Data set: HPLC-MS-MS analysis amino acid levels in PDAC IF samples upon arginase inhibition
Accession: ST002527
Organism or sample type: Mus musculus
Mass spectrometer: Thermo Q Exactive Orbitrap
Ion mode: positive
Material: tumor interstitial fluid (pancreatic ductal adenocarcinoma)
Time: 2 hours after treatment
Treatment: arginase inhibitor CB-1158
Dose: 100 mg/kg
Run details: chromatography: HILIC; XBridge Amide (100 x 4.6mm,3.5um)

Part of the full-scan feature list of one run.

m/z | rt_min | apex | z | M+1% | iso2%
64.030 | 9.92 | 7.4e4 | - | - | -
268.845 | 9.94 | 3.7e5 | - | - | -
105.004 | 9.94 | 3.2e5 | - | - | -
266.955 | 9.94 | 2.2e5 | - | - | -
271.064 | 9.94 | 1.9e5 | - | - | -
186.813 | 9.94 | 1.0e5 | - | - | -
186.905 | 9.97 | 6.1e5 | - | - | -
268.841 | 9.97 | 4.6e5 | - | - | -
390.993 | 9.97 | 2.8e5 | - | - | -
267.216 | 9.97 | 2.3e5 | - | - | -
472.996 | 9.97 | 2.2e5 | - | - | -
187.018 | 9.97 | 1.9e5 | - | - | -
269.120 | 9.97 | 1.6e5 | - | - | -
145.957 | 9.97 | 1.1e5 | - | - | -
271.973 | 9.97 | 1.0e5 | - | - | -
293.962 | 9.99 | 5.0e5 | 1 | 29 | -
104.955 | 9.99 | 4.8e5 | - | - | -
187.087 | 9.99 | 4.3e5 | - | - | -
144.985 | 9.99 | 2.5e5 | - | - | -
105.000 | 9.99 | 2.1e5 | - | - | -
187.013 | 9.99 | 2.1e5 | - | - | -
147.016 | 9.99 | 1.9e5 | - | - | -
271.981 | 9.99 | 8.4e4 | - | - | -
168.064 | 9.99 | 8.0e4 | - | - | -
269.156 | 10.02 | 3.2e5 | - | - | -
105.046 | 10.02 | 2.5e5 | - | - | -
296.065 | 10.04 | 6.9e5 | - | - | -
187.023 | 10.04 | 3.6e5 | - | - | -
485.985 | 10.04 | 2.5e5 | - | - | -
286.977 | 10.04 | 1.6e5 | - | - | -
104.008 | 10.04 | 1.5e5 | - | - | -
146.038 | 10.04 | 6.9e4 | - | - | -
186.903 | 10.06 | 3.8e5 | - | - | -
497.967 | 10.06 | 1.9e5 | - | - | -
204.973 | 10.06 | 1.3e5 | - | - | -
117.084 | 10.06 | 4.8e4 | - | - | -
434.984 | 10.09 | 4.8e5 | - | - | -
453.981 | 10.09 | 2.7e5 | - | - | -
492.941 | 10.09 | 2.6e5 | - | - | -
306.953 | 10.09 | 1.8e5 | - | - | -
301.949 | 10.09 | 1.1e5 | - | - | -
390.936 | 10.11 | 7.2e5 | - | - | -
289.975 | 10.11 | 5.7e5 | - | - | -
328.935 | 10.11 | 4.7e5 | - | - | -
371.978 | 10.11 | 4.3e5 | - | - | -
410.939 | 10.11 | 2.8e5 | - | - | -
472.939 | 10.11 | 2.8e5 | - | - | -
350.918 | 10.11 | 2.3e5 | - | - | -
75.057 | 10.11 | 1.8e5 | - | - | -
436.962 | 10.11 | 1.5e5 | - | - | -
305.000 | 10.11 | 1.5e5 | - | - | -
64.022 | 10.11 | 1.3e5 | - | - | -
458.944 | 10.11 | 1.3e5 | - | - | -
293.008 | 10.11 | 1.2e5 | - | - | -
224.951 | 10.11 | 1.2e5 | - | - | -
450.957 | 10.11 | 1.1e5 | - | - | -
329.006 | 10.11 | 1.0e5 | - | - | -
283.018 | 10.11 | 9.5e4 | - | - | -
105.006 | 10.11 | 9.3e4 | - | - | -
147.077 | 10.11 | 8.3e4 | - | - | -
200.975 | 10.11 | 7.6e4 | - | - | -
250.949 | 10.14 | 8.0e5 | - | - | -
246.933 | 10.14 | 6.1e5 | - | - | -
344.984 | 10.14 | 5.1e5 | 1 | 9 | -
268.915 | 10.14 | 4.9e5 | - | - | -
376.941 | 10.14 | 3.5e5 | - | - | -
294.938 | 10.14 | 3.1e5 | - | - | -
147.998 | 10.14 | 3.0e5 | - | - | -
286.951 | 10.14 | 2.2e5 | - | - | -
267.993 | 10.14 | 2.2e5 | - | - | -
332.951 | 10.14 | 2.2e5 | - | - | -
316.920 | 10.14 | 2.0e5 | - | - | -
398.923 | 10.14 | 1.9e5 | - | - | -
105.046 | 10.14 | 1.2e5 | - | - | -
414.954 | 10.14 | 9.7e4 | - | - | -
432.920 | 10.14 | 8.7e4 | - | - | -
178.925 | 10.14 | 8.2e4 | - | - | -
412.918 | 10.14 | 7.8e4 | - | - | -
351.975 | 10.14 | 6.5e4 | - | - | -
115.063 | 10.14 | 4.9e4 | - | - | -
134.069 | 10.16 | 5.1e5 | - | - | -
272.957 | 10.16 | 1.5e5 | - | - | -
262.925 | 10.16 | 1.2e5 | - | - | -
152.022 | 10.16 | 1.1e5 | - | - | -
250.178 | 10.16 | 1.1e5 | - | - | -
270.912 | 10.16 | 1.0e5 | - | - | -
324.907 | 10.16 | 9.3e4 | - | - | -
107.967 | 10.16 | 9.0e4 | - | - | -
349.996 | 10.16 | 9.0e4 | - | - | -
124.937 | 10.16 | 8.4e4 | - | - | -
178.059 | 10.16 | 8.2e4 | - | - | -
308.907 | 10.16 | 7.6e4 | - | - | -
387.951 | 10.16 | 6.2e4 | - | - | -
494.921 | 10.16 | 5.9e4 | - | - | -
236.998 | 10.16 | 5.1e4 | - | - | -
147.084 | 10.16 | 4.8e4 | - | - | -
126.102 | 10.18 | 6.0e5 | - | - | -
210.956 | 10.18 | 5.7e5 | - | - | -
426.986 | 10.18 | 2.9e5 | - | - | -
202.943 | 10.18 | 2.7e5 | - | - | -
284.888 | 10.18 | 1.7e5 | - | - | -
262.907 | 10.18 | 1.5e5 | - | - | -
329.967 | 10.18 | 1.3e5 | - | - | -
178.993 | 10.18 | 1.2e5 | - | - | -
265.111 | 10.18 | 1.1e5 | - | - | -
204.940 | 10.18 | 1.0e5 | - | - | -
366.891 | 10.18 | 8.1e4 | - | - | -
244.960 | 10.18 | 7.9e4 | - | - | -
200.041 | 10.18 | 7.2e4 | - | - | -
258.110 | 10.18 | 5.8e4 | - | - | -
378.920 | 10.18 | 5.6e4 | - | - | -
138.116 | 10.18 | 4.9e4 | - | - | -
348.925 | 10.18 | 4.8e4 | - | - | -
245.115 | 10.18 | 4.1e4 | - | - | -
183.974 | 10.21 | 3.3e5 | - | - | -
266.923 | 10.21 | 2.0e5 | - | - | -
186.912 | 10.21 | 1.7e5 | - | - | -
234.917 | 10.21 | 1.7e5 | - | - | -
310.912 | 10.21 | 1.3e5 | - | - | -
258.936 | 10.21 | 1.3e5 | - | - | -
227.016 | 10.21 | 1.1e5 | - | - | -
302.973 | 10.21 | 1.1e5 | - | - | -
304.007 | 10.21 | 8.7e4 | - | - | -
296.918 | 10.21 | 8.2e4 | - | - | -
223.008 | 10.21 | 7.4e4 | - | - | -
323.002 | 10.21 | 6.7e4 | - | - | -
222.888 | 10.21 | 6.3e4 | - | - | -
80.954 | 10.21 | 6.3e4 | - | - | -
278.063 | 10.21 | 6.1e4 | - | - | -
67.042 | 10.21 | 5.9e4 | - | - | -
98.060 | 10.21 | 3.8e4 | - | - | -
288.930 | 10.21 | 3.6e4 | - | - | -
249.045 | 10.23 | 2.6e5 | - | - | -
226.930 | 10.23 | 1.9e5 | - | - | -
427.094 | 10.23 | 1.6e5 | - | - | -
226.904 | 10.23 | 1.0e5 | - | - | -
392.915 | 10.23 | 7.3e4 | - | - | -
332.894 | 10.23 | 5.8e4 | - | - | -
204.922 | 10.23 | 5.6e4 | - | - | -
313.936 | 10.23 | 5.4e4 | - | - | -
244.870 | 10.23 | 5.2e4 | - | - | -
220.914 | 10.23 | 4.8e4 | - | - | -
240.015 | 10.23 | 4.2e4 | - | - | -
471.058 | 10.23 | 4.2e4 | - | - | -
262.981 | 10.26 | 7.8e5 | 1 | 6 | -
95.060 | 10.26 | 6.7e5 | 1 | 7 | -
96.922 | 10.26 | 3.9e5 | - | - | -
146.925 | 10.26 | 1.9e5 | - | - | -
305.949 | 10.26 | 1.8e5 | - | - | -
98.919 | 10.26 | 1.3e5 | - | - | -
247.964 | 10.26 | 1.3e5 | - | - | -
241.031 | 10.26 | 1.2e5 | - | - | -
113.084 | 10.26 | 1.2e5 | - | - | -
360.958 | 10.26 | 1.1e5 | - | - | -
265.930 | 10.26 | 8.1e4 | - | - | -
270.894 | 10.26 | 6.4e4 | - | - | -
128.959 | 10.26 | 6.0e4 | - | - | -
120.971 | 10.26 | 3.7e4 | - | - | -
180.904 | 10.28 | 4.2e5 | - | - | -
211.273 | 10.28 | 2.8e5 | - | - | -
243.949 | 10.28 | 1.0e5 | - | - | -
247.004 | 10.28 | 9.9e4 | - | - | -
218.917 | 10.28 | 9.2e4 | - | - | -
223.273 | 10.28 | 8.8e4 | - | - | -
202.886 | 10.28 | 8.3e4 | - | - | -
449.076 | 10.28 | 8.0e4 | - | - | -
130.050 | 10.28 | 7.5e4 | - | - | -
242.878 | 10.28 | 5.6e4 | - | - | -
125.076 | 10.28 | 5.1e4 | - | - | -
300.862 | 10.28 | 4.4e4 | - | - | -
223.074 | 10.28 | 4.3e4 | - | - | -
281.904 | 10.28 | 3.8e4 | - | - | -
210.150 | 10.28 | 3.7e4 | - | - | -
223.946 | 10.31 | 3.3e5 | - | - | -
168.946 | 10.31 | 2.5e5 | - | - | -
122.945 | 10.31 | 2.2e5 | - | - | -
180.978 | 10.31 | 2.1e5 | - | - | -
145.097 | 10.31 | 9.7e4 | - | - | -
250.891 | 10.31 | 9.6e4 | - | - | -
162.076 | 10.31 | 9.2e4 | - | - | -
305.156 | 10.31 | 5.9e4 | - | - | -
263.938 | 10.31 | 5.4e4 | - | - | -
181.120 | 10.31 | 5.0e4 | - | - | -
286.942 | 10.31 | 4.6e4 | - | - | -
330.072 | 10.31 | 4.4e4 | - | - | -
312.891 | 10.31 | 4.4e4 | - | - | -
141.138 | 10.31 | 4.2e4 | - | - | -
166.012 | 10.31 | 3.9e4 | - | - | -
170.057 | 10.31 | 3.4e4 | - | - | -
160.901 | 10.33 | 4.2e5 | - | - | -
184.920 | 10.33 | 1.3e5 | - | - | -
148.060 | 10.33 | 1.1e5 | - | - | -
153.063 | 10.33 | 8.2e4 | - | - | -
206.027 | 10.33 | 6.3e4 | - | - | -
142.020 | 10.33 | 5.7e4 | - | - | -
120.080 | 10.33 | 4.3e4 | - | - | -
240.925 | 10.33 | 3.9e4 | - | - | -
205.118 | 10.36 | 1.1e5 | - | - | -
203.962 | 10.36 | 5.2e4 | - | - | -
298.137 | 10.36 | 4.2e4 | - | - | -
